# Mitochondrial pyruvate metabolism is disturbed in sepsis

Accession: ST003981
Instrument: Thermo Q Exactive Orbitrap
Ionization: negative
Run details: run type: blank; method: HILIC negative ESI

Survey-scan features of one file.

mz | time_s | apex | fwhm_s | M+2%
206.967 | 605 | 3.3e5 | 61 | -
161.046 | 608 | 1.0e7 | 21 | -
119.035 | 608 | 9.5e6 | 20 | -
210.090 | 608 | 9.2e5 | 128 | -
195.066 | 608 | 8.7e5 | 251 | -
177.056 | 608 | 3.6e5 | 173 | -
198.905 | 610 | 6.3e5 | 132 | -
147.030 | 610 | 6.1e5 | 98 | -
122.025 | 611 | 6.9e6 | 223 | -
169.051 | 611 | 9.1e5 | 135 | -
212.087 | 611 | 3.1e5 | 129 | -
240.124 | 612 | 3.6e5 | 26 | -
146.966 | 614 | 6.8e5 | 10 | -
232.118 | 614 | 3.7e5 | 366 | -
324.176 | 616 | 3.6e5 | 61 | -
146.966 | 619 | 7.3e5 | 4 | -
130.944 | 620 | 1.1e7 | 20 | -
143.991 | 620 | 2.0e6 | 132 | -
139.038 | 620 | 1.0e6 | 67 | -
188.017 | 620 | 7.5e5 | 52 | -
117.056 | 621 | 7.7e6 | 43 | -
199.059 | 621 | 7.9e5 | 68 | -
130.944 | 622 | 1.1e7 | 5 | -
183.066 | 623 | 7.5e5 | 18 | -
155.035 | 623 | 4.7e5 | 8 | -
178.911 | 623 | 3.3e5 | 156 | -
158.893 | 624 | 6.9e5 | 9 | -
146.966 | 626 | 8.5e5 | 7 | -
183.066 | 626 | 7.6e5 | 9 | -
155.035 | 628 | 4.0e5 | 4 | -
112.004 | 629 | 3.9e5 | 128 | -
119.035 | 632 | 8.4e6 | 106 | -
100.934 | 632 | 7.8e6 | 136 | -
125.024 | 632 | 9.2e5 | 22 | -
240.123 | 632 | 3.5e5 | 7 | -
186.150 | 633 | 4.0e5 | 155 | -
147.030 | 633 | 5.6e5 | 4 | -
146.966 | 635 | 9.4e5 | 9 | -
183.066 | 635 | 6.7e5 | 7 | -
86.061 | 636 | 7.8e5 | 178 | -
167.033 | 636 | 4.4e5 | 50 | -
117.056 | 637 | 8.4e6 | 39 | -
169.012 | 637 | 6.6e6 | 139 | -
133.051 | 637 | 5.2e6 | 111 | -
171.986 | 637 | 1.9e6 | 73 | -
161.914 | 637 | 1.7e6 | 74 | -
158.893 | 637 | 6.8e5 | 10 | -
155.035 | 637 | 5.1e5 | 7 | -
184.007 | 637 | 5.1e5 | 164 | -
174.908 | 637 | 5.0e5 | 279 | -
173.909 | 637 | 4.8e5 | 219 | -
201.957 | 637 | 4.2e5 | 203 | -
240.123 | 637 | 3.4e5 | 5 | -
170.910 | 639 | 4.1e5 | 257 | -
155.035 | 640 | 4.9e5 | 3 | -
158.893 | 640 | 6.2e5 | 6 | -
161.046 | 641 | 1.1e7 | 22 | -
151.040 | 641 | 1.5e6 | 336 | -
262.129 | 641 | 3.5e5 | 106 | -
115.920 | 643 | 9.2e5 | 3 | -
89.024 | 645 | 1.0e7 | 73 | -
234.134 | 645 | 1.9e6 | 202 | -
147.030 | 645 | 5.8e5 | 22 | -
124.984 | 646 | 3.9e5 | 49 | -
146.966 | 646 | 1.0e6 | 6 | -
146.966 | 650 | 1.0e6 | 12 | -
158.893 | 650 | 5.6e5 | 5 | -
240.124 | 651 | 3.7e5 | 10 | -
158.893 | 652 | 5.7e5 | 5 | -
169.050 | 653 | 5.8e5 | 2 | -
88.004 | 658 | 6.5e5 | 178 | -
197.006 | 660 | 2.2e6 | 55 | -
182.996 | 660 | 5.7e5 | 69 | -
158.893 | 660 | 5.4e5 | 4 | -
176.909 | 661 | 6.4e5 | 294 | -
89.013 | 661 | 3.3e5 | 67 | -
161.046 | 661 | 1.0e7 | 22 | -
133.051 | 661 | 4.5e6 | 87 | -
169.051 | 661 | 6.9e5 | 9 | -
147.030 | 662 | 5.5e5 | 21 | -
146.966 | 662 | 8.1e5 | 16 | -
205.071 | 663 | 1.5e6 | 89 | -
169.050 | 665 | 7.5e5 | 2 | -
418.225 | 667 | 4.0e5 | 55 | -
213.078 | 668 | 7.3e5 | 46 | -
158.893 | 668 | 5.0e5 | 7 | -
155.035 | 669 | 6.5e5 | 34 | -
390.230 | 671 | 1.2e6 | 162 | -
213.078 | 671 | 6.2e5 | 3 | -
213.078 | 676 | 7.5e5 | 12 | -
183.066 | 677 | 7.4e5 | 219 | -
160.062 | 677 | 1.4e6 | 99 | -
155.035 | 677 | 7.5e5 | 5 | -
174.020 | 680 | 4.6e5 | 366 | -
134.025 | 680 | 4.1e5 | 588 | -
155.035 | 681 | 6.7e5 | 2 | -
240.124 | 681 | 4.4e5 | 32 | -
158.893 | 683 | 5.7e5 | 25 | -
286.089 | 683 | 3.1e5 | 30 | -
147.030 | 684 | 5.2e5 | 13 | -
161.046 | 685 | 1.0e7 | 8 | -
155.035 | 685 | 6.5e5 | 6 | -
240.048 | 687 | 3.1e5 | 29 | -
213.078 | 688 | 8.5e5 | 8 | -
170.046 | 689 | 3.2e5 | 113 | -
155.035 | 690 | 7.5e5 | 3 | -
213.078 | 693 | 7.0e5 | 3 | -
158.046 | 694 | 1.0e6 | 184 | -
100.934 | 694 | 8.5e6 | 36 | -
153.019 | 694 | 4.9e5 | 62 | -
166.087 | 695 | 3.4e6 | 1132 | -
188.093 | 695 | 2.3e6 | 292 | -
155.035 | 695 | 8.7e5 | 8 | -
147.030 | 696 | 5.0e5 | 5 | -
99.009 | 698 | 2.8e6 | 31 | -
142.051 | 698 | 1.8e6 | 115 | -
203.056 | 699 | 2.9e6 | 65 | -
161.046 | 700 | 1.1e7 | 16 | -
213.078 | 701 | 8.7e5 | 8 | -
147.030 | 701 | 5.2e5 | 25 | -
153.056 | 703 | 1.1e6 | 3 | -
114.020 | 703 | 7.8e5 | 287 | -
156.067 | 705 | 1.5e6 | 52 | -
211.022 | 706 | 7.0e5 | 85 | -
117.056 | 707 | 8.0e6 | 37 | -
224.092 | 707 | 4.1e5 | 195 | -
185.065 | 707 | 3.3e5 | 30 | -
227.053 | 708 | 3.2e5 | 158 | -
233.102 | 709 | 6.1e5 | 72 | -
126.056 | 710 | 5.4e5 | 108 | -
167.035 | 710 | 4.5e5 | 142 | -
161.046 | 711 | 1.0e7 | 8 | -
117.056 | 711 | 7.2e6 | 6 | -
184.061 | 711 | 3.6e6 | 59 | -
155.002 | 712 | 8.7e6 | 32 | -
75.009 | 712 | 7.7e6 | 6 | -
201.169 | 713 | 3.3e5 | 46 | -
186.002 | 714 | 3.1e5 | 72 | -
212.075 | 715 | 1.1e7 | 94 | -
129.056 | 715 | 5.4e6 | 6 | -
200.165 | 715 | 2.3e6 | 102 | -
185.045 | 716 | 1.1e6 | 77 | -
214.071 | 716 | 3.6e5 | 76 | -
115.920 | 716 | 7.6e5 | 3 | -
75.009 | 718 | 8.1e6 | 81 | -
89.024 | 718 | 6.1e6 | 147 | -
123.045 | 720 | 8.8e5 | 102 | -
216.160 | 720 | 3.1e5 | 168 | -
189.040 | 721 | 3.2e5 | 72 | -
129.056 | 722 | 9.7e6 | 16 | -
116.035 | 722 | 9.9e5 | 206 | -
111.045 | 722 | 6.8e5 | 56 | -
227.041 | 722 | 6.4e5 | 135 | -
211.058 | 722 | 4.6e5 | 20 | -
200.056 | 722 | 4.2e5 | 128 | -
167.020 | 724 | 3.0e5 | 118 | -
161.046 | 725 | 1.1e7 | 27 | -
147.030 | 725 | 5.5e5 | 6 | -
109.066 | 725 | 4.6e5 | 34 | -
170.082 | 726 | 3.4e6 | 293 | -
171.086 | 728 | 3.3e5 | 227 | -
352.157 | 729 | 7.1e6 | 193 | 3
218.103 | 729 | 4.3e6 | 22 | -
116.921 | 729 | 3.9e6 | 425 | -
153.056 | 729 | 1.2e6 | 26 | -
220.082 | 729 | 1.1e6 | 47 | -
219.143 | 729 | 8.4e5 | 171 | -
214.072 | 729 | 4.5e5 | 8 | -
167.091 | 729 | 3.9e5 | 298 | -
350.162 | 729 | 3.6e5 | 166 | -
172.070 | 729 | 3.3e5 | 29 | -
147.030 | 731 | 4.8e5 | 6 | -
432.242 | 732 | 3.3e5 | 46 | -
189.077 | 734 | 1.7e6 | 77 | -
183.027 | 736 | 4.3e6 | 62 | -
187.061 | 736 | 3.4e6 | 73 | -
234.098 | 736 | 2.5e6 | 43 | -
225.038 | 736 | 8.4e5 | 25 | -
197.012 | 736 | 4.1e5 | 66 | -
100.934 | 736 | 8.5e6 | 161 | -
147.030 | 736 | 4.7e5 | 3 | -
265.030 | 739 | 4.0e5 | 55 | -
102.028 | 739 | 3.0e6 | 57 | -
353.160 | 742 | 9.2e5 | 156 | -
114.092 | 743 | 2.1e6 | 75 | -
147.066 | 743 | 2.0e6 | 54 | -
246.170 | 743 | 4.6e5 | 74 | -
139.040 | 747 | 5.1e5 | 5 | -
218.139 | 747 | 7.5e6 | 221 | -
230.103 | 748 | 5.5e5 | 106 | -
389.243 | 748 | 3.7e5 | 33 | -
164.889 | 748 | 3.2e5 | 117 | -
214.071 | 749 | 4.4e5 | 8 | -
147.030 | 751 | 5.5e5 | 16 | -
154.015 | 754 | 2.4e6 | 35 | -
147.030 | 754 | 5.9e5 | 3 | -
139.040 | 754 | 5.9e5 | 5 | -
226.072 | 754 | 3.3e5 | 72 | -
268.095 | 755 | 3.2e5 | 46 | -
212.056 | 756 | 5.2e5 | 55 | -
